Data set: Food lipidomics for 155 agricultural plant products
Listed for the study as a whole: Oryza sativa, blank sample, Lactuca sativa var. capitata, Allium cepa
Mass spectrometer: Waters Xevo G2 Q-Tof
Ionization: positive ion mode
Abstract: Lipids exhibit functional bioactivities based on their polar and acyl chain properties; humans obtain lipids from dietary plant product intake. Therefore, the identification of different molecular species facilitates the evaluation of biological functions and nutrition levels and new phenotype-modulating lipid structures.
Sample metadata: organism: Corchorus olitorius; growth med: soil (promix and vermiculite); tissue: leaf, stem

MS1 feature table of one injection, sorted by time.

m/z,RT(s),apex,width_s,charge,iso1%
188.9570,411,6.2e2,6,-,-
129.0992,411,4.8e2,6,-,-
177.1635,411,4.6e2,5,-,-
1008.8095,411,4.1e2,5,-,-
195.1214,411,3.6e2,7,-,-
1467.9926,412,7.1e2,7,-,-
716.4960,412,7.0e2,6,-,-
894.5718,412,5.2e2,7,-,-
471.5001,412,4.8e2,5,-,-
783.5805,412,4.6e2,6,-,-
1034.8160,413,9.1e2,7,-,-
691.5086,413,8.3e2,5,-,-
759.5591,413,6.3e2,6,-,-
809.5299,413,5.1e2,7,-,-
786.5920,413,3.8e2,4,-,-
391.2860,414,1.6e3,15,-,-
1447.9632,414,1.1e3,14,-,-
906.2491,414,6.9e2,6,1,74
1035.8045,414,6.9e2,5,-,-
554.4418,414,5.3e2,5,-,-
829.7101,415,1.4e3,5,1,68
595.4912,415,7.0e2,7,-,-
812.6325,415,7.0e2,4,-,-
886.6174,415,6.0e2,5,-,-
892.5178,415,4.9e2,8,-,-
207.1543,415,4.6e2,6,-,-
392.2812,415,4.4e2,3,-,-
970.5318,415,1.5e3,6,-,-
169.1334,415,1.3e3,65,-,-
800.7212,415,1.2e3,8,1,77
722.7021,415,1.2e3,2,1,50
574.5603,415,6.8e2,4,-,-
972.5249,416,1.5e3,6,1,57
899.7253,416,6.2e2,9,-,-
575.4964,416,4.4e2,7,-,-
874.5731,416,4.3e2,9,-,-
814.6455,416,4.2e2,5,-,-
486.7662,416,1.6e3,4,2,56
485.7659,416,1.3e3,5,2,58
901.5334,416,8.6e2,5,2,136
190.9594,416,6.6e2,7,-,-
171.1507,416,4.2e2,7,-,-
155.1207,416,3.9e2,7,-,-
128.1071,417,9.3e2,12,-,-
812.6669,417,9.3e2,5,-,-
759.5854,417,7.3e2,11,-,-
695.6046,417,4.0e2,4,-,-
747.6027,418,1.1e3,4,1,48
812.6548,418,9.5e2,8,-,-
716.5253,418,9.1e2,5,-,-
857.5040,418,6.3e2,8,-,-
689.4917,418,6.1e2,5,-,-
786.5984,418,5.9e2,4,-,-
1010.8224,418,4.9e2,5,-,-
595.4840,418,9.5e2,4,-,-
691.4987,418,7.4e2,5,-,-
756.5649,418,7.2e2,5,-,-
171.1478,418,6.2e2,5,-,-
695.6158,418,4.6e2,3,-,-
761.5901,418,4.1e2,12,-,-
903.5293,418,3.4e2,3,-,-
1052.8877,419,9.8e2,8,1,41
886.7520,419,6.8e2,5,-,-
585.5220,419,6.8e2,4,-,-
125.1098,419,4.5e2,5,-,-
156.1398,419,4.3e2,6,-,-
476.8685,419,3.8e2,6,-,-
874.7383,419,5.1e2,2,-,-
392.2862,419,3.9e2,5,-,-
1307.9822,419,3.6e2,5,-,-
847.2961,420,1.2e3,4,-,-
780.5519,420,6.6e2,8,-,-
975.8092,420,5.7e2,3,-,-
719.4587,420,5.0e2,3,-,-
892.5430,420,4.2e2,6,-,-
873.5739,420,1.2e3,8,-,-
766.6605,420,8.8e2,5,-,-
898.7214,420,6.8e2,2,-,-
1448.9780,420,6.4e2,4,-,-
760.5914,420,6.4e2,15,-,-
697.6426,420,5.8e2,3,-,-
1472.9677,420,5.1e2,3,-,-
888.7225,420,4.6e2,3,-,-
757.5671,420,4.6e2,4,-,-
1369.9922,420,4.4e2,3,-,-
719.6891,420,9.0e2,2,-,-
139.1204,420,6.5e2,2,-,-
679.6158,420,6.2e2,4,-,-
849.2922,420,4.7e2,2,-,-
1052.8713,420,4.5e2,2,-,-
585.5410,420,3.7e2,4,-,-
1174.9431,420,3.4e2,2,-,-
712.5079,421,6.0e2,10,-,-
906.7016,421,5.5e2,6,-,-
877.7145,421,5.0e2,3,-,-
155.1162,421,4.5e2,2,-,-
1012.8649,421,4.1e2,3,-,-
552.4327,421,3.8e2,2,-,-
679.6065,421,3.7e2,4,-,-
147.9325,421,1.3e3,3,-,-
756.5496,421,1.1e3,2,-,-
848.2997,421,8.6e2,3,-,-
781.5533,421,3.5e2,2,-,-
170.1294,421,1.2e3,23,-,-
1471.9695,421,1.0e3,6,-,-
783.5679,421,7.5e2,7,-,-
1447.9508,421,6.5e2,4,-,-
689.4820,421,5.4e2,2,-,-
717.5307,421,3.6e2,6,-,-
784.6984,421,3.5e2,2,-,-
1450.9725,421,1.1e3,3,-,-
183.1496,421,7.2e2,4,-,-
710.4724,421,5.4e2,5,-,-
1365.0421,421,5.1e2,2,1,106
803.5171,422,7.8e2,2,-,-
898.7296,422,7.4e2,2,1,68
718.5259,422,7.3e2,4,-,-
1364.9984,422,7.0e2,2,-,-
392.2818,422,5.0e2,12,-,-
761.5764,422,4.8e2,14,-,-
155.1200,422,3.5e2,5,-,-
1365.9811,422,3.5e2,2,-,-
758.5664,422,1.6e3,8,-,-
697.6261,422,1.5e3,3,1,55
858.5297,422,9.2e2,1,-,-
723.6591,422,8.8e2,3,-,-
715.5052,422,8.0e2,19,-,-
784.5732,422,7.5e2,18,-,-
872.7102,422,3.7e2,9,-,-
690.5054,422,1.5e3,12,1,48
716.5294,422,9.6e2,5,-,-
805.5240,422,9.0e2,3,-,-
1472.9536,422,7.1e2,3,-,-
743.6723,422,6.5e2,2,-,-
689.5017,422,6.4e2,3,-,-
655.6588,422,5.1e2,4,-,-
716.5176,423,1.1e3,4,-,-
684.6511,423,8.7e2,5,-,-
1440.9942,423,8.5e2,14,1,62
1366.0234,423,6.7e2,9,-,-
756.5627,423,6.1e2,4,-,-
1463.9813,423,5.3e2,3,-,-
581.4724,423,9.0e2,3,-,-
760.5779,423,7.7e2,14,-,-
552.4371,423,6.3e2,5,-,-
599.4971,424,7.0e2,4,-,-
724.7166,424,7.0e2,5,-,-
747.6209,424,6.0e2,4,-,-
786.6037,424,5.4e2,11,-,-
844.6053,424,4.7e2,12,-,-
535.5472,425,1.3e3,7,-,-
537.4391,425,1.2e3,8,-,-
786.5860,425,4.4e2,13,-,-
576.5166,427,1.2e3,12,-,-
888.7635,427,1.1e3,9,-,-
756.5493,427,7.5e2,15,-,-
596.4911,427,7.1e2,15,-,-
1472.9854,427,7.1e2,12,-,-
692.5149,427,6.7e2,11,-,-
757.5506,427,5.9e2,8,-,-
713.4767,427,3.8e2,15,-,-
827.6758,428,1.3e3,7,1,25
889.7815,428,9.9e2,9,-,-
689.4937,428,8.0e2,16,-,-
139.1246,428,5.9e2,9,-,-
171.1516,428,4.3e2,11,-,-
151.1226,428,4.1e2,11,-,-
760.5960,428,3.7e2,13,-,-
1471.9462,430,8.3e2,11,-,-
163.1483,430,7.6e2,8,-,-
718.5419,430,5.2e2,15,-,-
142.1232,430,4.9e2,12,-,-
573.4850,430,3.7e2,10,-,-
671.4719,430,3.6e2,10,-,-
781.6608,430,3.4e2,10,-,-
691.5212,432,9.3e2,12,-,-
904.7389,432,6.5e2,6,-,-
809.6802,432,5.5e2,8,-,-
900.7266,432,4.9e2,13,-,-
808.6841,434,6.5e2,4,-,-
534.4132,434,4.6e2,4,-,-
782.6795,434,4.3e2,9,-,-
563.5411,435,1.5e3,12,-,-
894.5274,435,7.6e2,6,-,-
710.4871,435,3.9e2,10,-,-
1444.0077,436,8.4e2,13,-,-
782.5655,436,6.2e2,4,-,-
114.0917,436,6.0e2,12,-,-
139.1196,436,4.6e2,4,-,-
155.1170,436,4.6e2,11,-,-
580.5627,436,4.5e2,10,-,-
915.5496,436,6.2e2,2,-,-
770.6800,436,3.8e2,1,-,-
1055.8876,436,3.8e2,4,-,-
712.4882,436,1.3e3,17,1,38
898.7186,436,6.2e2,13,-,-
783.5788,436,5.8e2,6,-,-
780.5703,436,3.9e2,12,-,-
1452.0403,436,3.5e2,2,-,-
698.6702,437,1.6e3,7,1,45
